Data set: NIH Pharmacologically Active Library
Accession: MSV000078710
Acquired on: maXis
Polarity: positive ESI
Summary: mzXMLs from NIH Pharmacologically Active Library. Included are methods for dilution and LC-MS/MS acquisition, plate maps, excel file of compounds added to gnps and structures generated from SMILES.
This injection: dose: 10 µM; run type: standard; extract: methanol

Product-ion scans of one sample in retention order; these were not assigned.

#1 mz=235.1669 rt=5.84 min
(98.0577 269) (107.0512 269) (110.0371 257) (123.0442 280) (127.0481 304) (131.0933 216) (134.1117 263) (135.0908 286)
(135.1162 251) (138.0237 263) (150.1335 228) (179.1062 999) (184.9317 280) (189.0961 275)

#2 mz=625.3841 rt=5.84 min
(155.0679 83) (238.1085 89) (287.1604 87) (295.0898 94) (319.2558 105) (326.2102 87) (343.2397 111) (361.1903 102)
(386.1411 89) (390.8880 94) (464.3746 104) (621.6954 85) (622.4083 96) (625.3907 999)

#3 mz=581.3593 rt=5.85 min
(119.0871 69) (128.0506 72) (171.0729 79) (208.7717 79) (243.1192 72) (272.1637 83) (332.1734 94) (334.3632 86)
(340.3512 83) (359.2072 75) (361.1827 70) (469.2468 66) (485.2779 75) (581.3622 999)

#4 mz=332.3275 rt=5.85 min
(91.0569 178) (111.1213 164) (116.1086 174) (121.0609 142) (149.0089 145) (151.9926 145) (155.0753 127) (219.0497 185)
(233.0436 160) (240.2661 999) (241.2729 247) (244.0698 145) (282.0399 153) (332.3309 283)

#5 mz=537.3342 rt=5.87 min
(125.0550 64) (140.0845 64) (199.0969 93) (215.0819 106) (303.1311 117) (339.2912 66) (342.1164 62) (356.9139 64)
(410.0211 68) (437.9596 66) (521.4974 67) (529.3444 71) (533.5013 66) (537.3403 999)

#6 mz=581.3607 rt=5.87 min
(158.9586 137) (165.1149 143) (171.0652 131) (183.1041 162) (192.1658 156) (218.0759 149) (226.9437 121) (244.1229 131)
(325.7254 233) (362.8797 134) (515.6279 131) (526.2853 128) (578.8394 162) (581.3661 999)

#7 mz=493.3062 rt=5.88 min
(142.0679 115) (155.0706 139) (156.9450 76) (166.0267 74) (182.9802 81) (186.0840 95) (207.0156 81) (227.1956 83)
(266.0325 86) (359.8567 101) (376.8544 91) (401.1627 96) (424.0269 101) (493.3122 999)

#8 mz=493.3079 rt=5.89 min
(127.0359 167) (128.0438 143) (135.1185 123) (171.0624 283) (233.9285 128) (234.0412 145) (259.9190 165) (261.0948 128)
(326.9583 148) (383.1500 128) (403.4896 133) (439.3721 125) (461.0136 150) (493.3139 999)

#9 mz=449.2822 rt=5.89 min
(105.1262 159) (145.0174 150) (175.0316 159) (218.0374 153) (269.8635 156) (328.9587 171) (344.1695 205) (378.1416 177)
(379.3966 156) (383.1622 153) (387.1495 156) (401.1678 244) (437.1762 217) (449.2835 999)

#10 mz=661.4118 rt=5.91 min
(105.0322 35) (121.0662 47) (135.0432 66) (136.0513 119) (144.8304 37) (151.0399 65) (165.0521 88) (166.0615 781)
(167.0643 76) (168.0663 57) (181.0851 999) (182.0897 155) (277.2212 39) (495.2546 61)

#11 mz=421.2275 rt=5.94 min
(134.0680 356) (146.9810 462) (147.9831 356) (185.1187 394) (196.0786 340) (213.1340 356) (214.8927 371) (221.0609 598)
(238.1855 356) (242.1955 447) (253.9503 356) (267.1666 386) (305.3772 363) (321.1349 999)

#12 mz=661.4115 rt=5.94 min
(64.9725 129) (136.0474 118) (152.0590 131) (165.0638 111) (166.0638 464) (167.0669 106) (181.0869 999) (346.0445 120)
(371.1634 104) (409.8276 104) (439.2058 109) (495.2677 161) (551.3940 104) (619.7620 116)

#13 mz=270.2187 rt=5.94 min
(118.0123 311) (155.9442 335) (157.9764 359) (162.9482 245) (167.0746 239) (171.1061 999) (172.1142 347) (182.1008 269)
(184.1141 311) (185.1214 239) (186.1220 305) (227.0996 311) (240.9531 353) (268.1923 287)

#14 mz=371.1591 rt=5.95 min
(74.9670 106) (100.1137 177) (101.1145 125) (123.1172 88) (129.0391 88) (142.1588 999) (143.1612 113) (190.0142 117)
(198.1352 102) (202.1798 154) (315.1865 90) (324.3224 163) (339.1812 117) (368.3179 90)

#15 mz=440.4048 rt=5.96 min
(114.0525 83) (119.0850 85) (123.1173 87) (180.9825 95) (254.0232 90) (283.2636 999) (284.2689 199) (300.2889 318)
(300.3201 93) (340.3202 690) (341.3245 168) (368.1535 116) (396.1393 87) (419.1797 93)

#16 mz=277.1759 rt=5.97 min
(93.0675 532) (109.0996 500) (131.0478 684) (131.0960 565) (144.0771 532) (144.0938 532) (145.0938 543) (145.1566 662)
(150.0214 510) (159.0756 815) (159.1158 999) (177.0897 510) (221.1161 869) (235.1704 966)

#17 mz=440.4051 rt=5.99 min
(52.9641 140) (54.9185 137) (154.0979 137) (202.1898 160) (254.0103 145) (283.2618 949) (283.2999 145) (284.2622 241)
(320.7476 154) (333.1451 143) (340.3197 999) (341.3255 445) (342.3295 143) (394.1767 182)

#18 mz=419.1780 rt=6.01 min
(58.0551 139) (149.0246 146) (191.0250 142) (208.0073 156) (209.0967 166) (270.8551 176) (282.8292 159) (285.1136 257)
(286.1224 156) (307.8897 196) (309.0118 196) (358.1930 166) (407.2685 169) (419.1840 999)

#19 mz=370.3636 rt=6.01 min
(100.1163 280) (107.9715 136) (109.1087 141) (142.1578 999) (143.1634 144) (148.1331 124) (169.0405 165) (171.0155 147)
(173.0204 130) (188.0656 121) (204.0790 182) (257.8471 130) (310.1499 150) (324.3355 245)

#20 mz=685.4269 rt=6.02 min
(138.0938 221) (220.9360 409) (261.9155 236) (295.2436 236) (340.1785 266) (365.1158 256) (394.3189 236) (416.1937 217)
(417.4859 280) (419.1884 246) (419.2242 236) (428.8928 221) (683.3942 335) (685.4360 999)

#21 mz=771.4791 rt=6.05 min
(137.0454 943) (151.0076 980) (179.1819 886) (377.8509 905) (431.0341 679) (431.1705 792) (493.4002 698) (522.9196 792)
(523.2792 754) (525.2935 716) (533.3298 679) (685.3845 792) (686.3958 999) (707.4493 792)

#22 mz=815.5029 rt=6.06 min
(132.0566 97) (179.2166 120) (214.1198 90) (271.1530 118) (375.1863 97) (391.1867 90) (424.8584 90) (436.7973 114)
(565.8060 103) (591.2440 84) (729.3947 164) (730.4127 114) (813.5435 162) (815.5103 999)

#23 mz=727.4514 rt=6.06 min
(199.0829 134) (259.9413 134) (261.9476 162) (296.1641 119) (331.1859 131) (347.0665 150) (375.1965 119) (405.1782 115)
(436.2608 119) (460.8530 134) (606.9302 125) (665.3115 144) (685.4363 128) (727.4540 999)

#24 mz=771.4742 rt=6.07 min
(171.0623 762) (282.0931 626) (287.1466 830) (328.8502 931) (331.2113 593) (345.1669 813) (502.1395 677) (507.2906 999)
(521.4185 660) (587.1954 745) (628.1729 694) (628.9514 677) (685.3652 779) (738.9310 745)

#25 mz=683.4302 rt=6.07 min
(157.1217 200) (166.0520 205) (185.0771 266) (230.1356 209) (259.1045 285) (263.0762 233) (304.1292 233) (317.1430 224)
(321.8961 247) (335.1183 205) (497.1389 200) (566.1422 205) (593.5887 214) (683.4305 999)

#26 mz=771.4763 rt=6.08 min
(156.0732 59) (169.0792 58) (184.1204 53) (243.1296 105) (280.9610 55) (302.8982 69) (331.1207 55) (344.8748 58)
(487.1601 61) (508.3490 58) (635.5674 69) (685.3925 58) (685.4370 58) (771.4845 999)

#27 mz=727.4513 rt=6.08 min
(199.0941 68) (200.0951 64) (215.0878 60) (216.0960 111) (272.1404 59) (276.1212 65) (335.1494 64) (348.1760 65)
(396.9235 61) (419.1891 70) (531.3049 59) (641.3521 141) (669.8729 61) (727.4598 999)

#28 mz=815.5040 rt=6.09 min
(199.0941 116) (211.1304 159) (244.1130 119) (301.1376 147) (306.1318 125) (338.1915 119) (371.1569 192) (392.1596 125)
(402.9457 130) (429.8533 122) (462.8698 156) (539.3684 130) (671.8989 122) (815.5059 999)

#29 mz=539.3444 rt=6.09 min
(102.0931 274) (111.8672 128) (123.1190 151) (135.0475 140) (136.0468 191) (151.0394 175) (166.0602 999) (181.0854 774)
(185.0641 122) (253.1163 122) (283.2603 463) (284.2691 142) (340.3196 603) (341.3158 243)

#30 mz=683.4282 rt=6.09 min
(156.0806 111) (193.0382 103) (213.1161 121) (228.1291 93) (233.1163 87) (245.1216 95) (259.1213 95) (302.1470 95)
(371.1569 147) (375.1438 97) (411.1010 93) (419.1777 111) (463.2382 89) (683.4303 999)

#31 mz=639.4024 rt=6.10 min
(111.0079 147) (152.1275 174) (279.1956 134) (283.2576 131) (296.8598 180) (305.1018 171) (359.2444 128) (361.1929 195)
(387.2248 144) (513.2522 128) (592.4593 134) (623.3384 165) (637.4354 150) (639.4060 999)

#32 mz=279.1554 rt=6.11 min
(45.0067 22) (64.9163 24) (91.9017 20) (113.0238 27) (121.0281 201) (139.8205 23) (145.9897 26) (146.0618 22)
(148.9699 24) (149.0244 999) (150.0290 140) (167.9218 22) (171.0337 22) (194.9400 24)

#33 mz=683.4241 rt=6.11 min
(130.9952 37) (199.0905 58) (259.1097 35) (262.1085 33) (331.1748 35) (405.1608 56) (419.1805 41) (420.2190 49)
(463.2541 64) (544.3677 33) (595.8555 33) (597.3250 52) (599.3052 56) (683.4312 999)

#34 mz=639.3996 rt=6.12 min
(139.0707 43) (141.0517 56) (279.0593 42) (301.1434 80) (302.1424 78) (361.1918 401) (362.1921 44) (384.3945 42)
(444.0150 43) (536.9814 44) (544.4792 47) (553.2928 53) (592.3626 47) (639.4073 999)

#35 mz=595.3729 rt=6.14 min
(112.0484 66) (127.0356 79) (155.0641 87) (171.0571 55) (171.0806 57) (243.1250 90) (301.1445 55) (509.2665 87)
(510.2724 58) (511.2930 59) (515.7356 61) (587.5237 60) (593.4193 55) (595.3798 999)

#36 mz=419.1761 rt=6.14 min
(143.9456 433) (152.9486 466) (161.1314 633) (170.0980 488) (186.0647 477) (188.9646 466) (257.1380 522) (271.0876 566)
(276.0817 511) (279.0566 477) (287.0793 544) (300.0819 555) (331.1970 500) (417.2500 999)

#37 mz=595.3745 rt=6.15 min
(157.0544 42) (164.9817 48) (216.0971 69) (227.1341 45) (230.1190 45) (243.1251 56) (303.1301 45) (361.1825 43)
(474.8117 42) (496.8640 42) (509.2728 103) (510.2705 43) (523.2822 45) (595.3800 999)

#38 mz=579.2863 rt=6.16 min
(107.9694 80) (120.0926 90) (135.0028 84) (185.0669 75) (236.0856 77) (264.0230 78) (297.0691 75) (301.1400 999)
(302.1455 185) (348.0759 77) (436.2693 77) (493.1045 95) (531.2776 97) (577.3777 82)

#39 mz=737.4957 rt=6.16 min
(108.9914 46) (148.9942 67) (156.9472 49) (157.8611 46) (184.0314 46) (415.2439 50) (468.0917 58) (556.1424 56)
(569.7805 51) (591.3990 58) (621.3972 48) (682.4183 50) (732.6201 50) (737.5015 999)

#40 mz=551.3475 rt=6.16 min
(98.9842 52) (156.0757 80) (171.0642 61) (199.1016 101) (217.0715 63) (218.0823 52) (272.1602 61) (303.1474 107)
(425.2073 51) (465.2237 75) (466.2493 84) (481.4312 55) (528.9497 62) (551.3522 999)

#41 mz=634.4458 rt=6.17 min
(111.0478 621) (121.0637 999) (147.0859 599) (171.0620 488) (181.0813 644) (218.0726 544) (292.9225 566) (301.1348 500)
(302.1472 511) (361.2317 533) (459.1308 621) (553.3224 477) (567.3364 477) (568.0335 500)

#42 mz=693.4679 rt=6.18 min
(245.0721 35) (285.0899 39) (301.1415 46) (373.8656 39) (380.7239 44) (471.8114 41) (474.4046 35) (523.2346 49)
(564.1604 41) (632.6063 43) (674.5129 36) (678.0015 59) (690.2717 40) (693.4736 999)

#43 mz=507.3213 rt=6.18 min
(111.0395 107) (155.0674 289) (156.0808 102) (199.1056 133) (226.0778 109) (235.0930 112) (259.1129 102) (316.0172 107)
(316.2048 149) (400.3575 102) (445.1360 130) (501.2975 105) (505.3243 158) (507.3269 999)

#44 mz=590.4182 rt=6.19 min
(111.0437 680) (133.0862 638) (135.0885 819) (136.9362 624) (149.1013 638) (155.0605 583) (199.0972 694) (247.2059 874)
(248.2122 874) (291.2345 860) (302.1544 999) (468.2859 680) (481.1697 569) (517.0476 597)

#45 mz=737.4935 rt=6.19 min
(56.0482 205) (133.0627 171) (335.1608 171) (340.2301 190) (371.1689 205) (406.1649 200) (454.8127 205) (472.5034 239)
(484.4803 268) (520.1388 190) (527.1436 263) (531.8426 224) (653.7554 175) (737.5010 999)

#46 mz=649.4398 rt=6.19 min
(249.1206 826) (279.1993 845) (319.1651 999) (338.9098 865) (339.0197 865) (374.1658 941) (411.2065 807) (419.1930 922)
(428.1637 826) (526.2849 788) (536.3458 826) (577.7763 788) (629.2966 807) (638.7234 807)

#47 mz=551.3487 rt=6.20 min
(111.0418 47) (127.0367 39) (155.0684 60) (156.0752 92) (171.0620 53) (188.0685 38) (199.0945 104) (200.0998 45)
(215.0872 66) (271.1553 38) (331.1741 41) (465.2486 85) (466.2507 52) (551.3535 999)

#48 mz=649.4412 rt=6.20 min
(129.9881 23) (154.0979 23) (172.9001 30) (199.0186 22) (419.1907 26) (473.5424 22) (481.1261 22) (489.1397 23)
(522.1062 24) (620.3416 25) (628.6428 24) (647.1492 27) (647.3918 22) (649.4504 999)

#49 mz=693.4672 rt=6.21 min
(220.1410 190) (233.1197 258) (285.1303 199) (297.2410 220) (331.1502 203) (365.1465 245) (368.3597 229) (371.1881 186)
(419.1866 322) (420.1909 186) (495.4902 250) (496.0929 182) (638.6179 178) (693.4756 999)

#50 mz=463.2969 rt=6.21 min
(98.0637 113) (171.0573 109) (229.1708 131) (233.9013 95) (257.8313 100) (263.0702 124) (277.1015 118) (337.1826 124)
(345.1637 104) (353.8857 95) (377.1861 166) (378.1820 169) (391.2149 104) (463.2969 999)

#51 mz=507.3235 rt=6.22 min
(127.0374 77) (142.0606 101) (155.0680 80) (171.0630 79) (199.0952 38) (215.0880 40) (230.1087 38) (243.1203 58)
(259.1114 43) (381.1859 60) (421.2171 105) (422.2231 38) (423.2522 59) (507.3289 999)

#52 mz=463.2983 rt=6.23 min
(128.0462 56) (146.9968 50) (153.0176 55) (186.0893 61) (196.1676 57) (199.1007 48) (240.1769 69) (243.9859 51)
(266.0484 47) (268.0357 48) (337.1634 83) (370.6514 48) (377.1937 65) (463.3016 999)

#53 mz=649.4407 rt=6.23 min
(165.0867 152) (196.1119 149) (221.1462 209) (315.1970 220) (326.0737 138) (341.8878 145) (379.8117 188) (424.8343 142)
(428.8435 181) (435.1230 145) (459.8138 142) (494.6929 142) (585.2925 145) (649.4485 999)

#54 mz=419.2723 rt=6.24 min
(213.0728 355) (235.0655 266) (293.1332 999) (295.1343 298) (333.1651 322) (347.1447 322) (356.1995 322) (373.8617 483)
(375.2137 322) (377.1671 250) (385.1640 218) (385.2499 210) (390.1840 218) (417.2625 193)

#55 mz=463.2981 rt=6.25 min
(111.0395 59) (127.0394 91) (176.9990 57) (186.0812 51) (195.9642 68) (307.2303 59) (315.1899 51) (337.1615 67)
(338.1701 84) (377.1917 58) (404.1498 53) (437.1808 56) (459.1697 49) (463.3003 999)

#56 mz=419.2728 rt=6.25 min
(173.0048 59) (197.7823 80) (261.1497 62) (279.0597 64) (293.1373 94) (294.1437 61) (306.1671 58) (332.0201 61)
(364.8462 71) (372.2895 58) (375.2216 58) (376.3212 68) (417.7100 76) (419.2748 999)

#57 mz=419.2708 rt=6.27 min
(149.1328 253) (160.1173 176) (169.0172 145) (211.1190 145) (215.2368 149) (216.9367 176) (280.1710 149) (281.2281 172)
(293.1378 210) (304.8240 165) (333.1703 172) (335.1824 176) (417.2907 172) (419.2764 999)

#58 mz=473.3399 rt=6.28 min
(127.0839 42) (168.0844 68) (176.1709 44) (309.9641 42) (312.8406 44) (313.8906 44) (322.0355 45) (371.9973 53)
(383.1605 42) (401.8240 54) (403.2097 54) (420.3864 44) (430.0104 41) (473.3433 999)

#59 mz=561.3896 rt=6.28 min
(117.9689 877) (140.8911 666) (196.8622 859) (222.9047 999) (258.8868 736) (324.1929 929) (329.1572 754) (348.9640 859)
(357.3497 789) (400.2417 701) (430.9933 771) (437.1928 701) (500.0902 684) (504.7657 859)

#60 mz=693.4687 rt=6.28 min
(91.9743 133) (219.0878 119) (285.0763 125) (301.1378 175) (312.8618 110) (323.3441 130) (345.1930 116) (345.8034 104)
(533.0684 107) (536.8571 122) (551.5942 130) (578.3549 139) (653.9534 125) (693.4693 999)
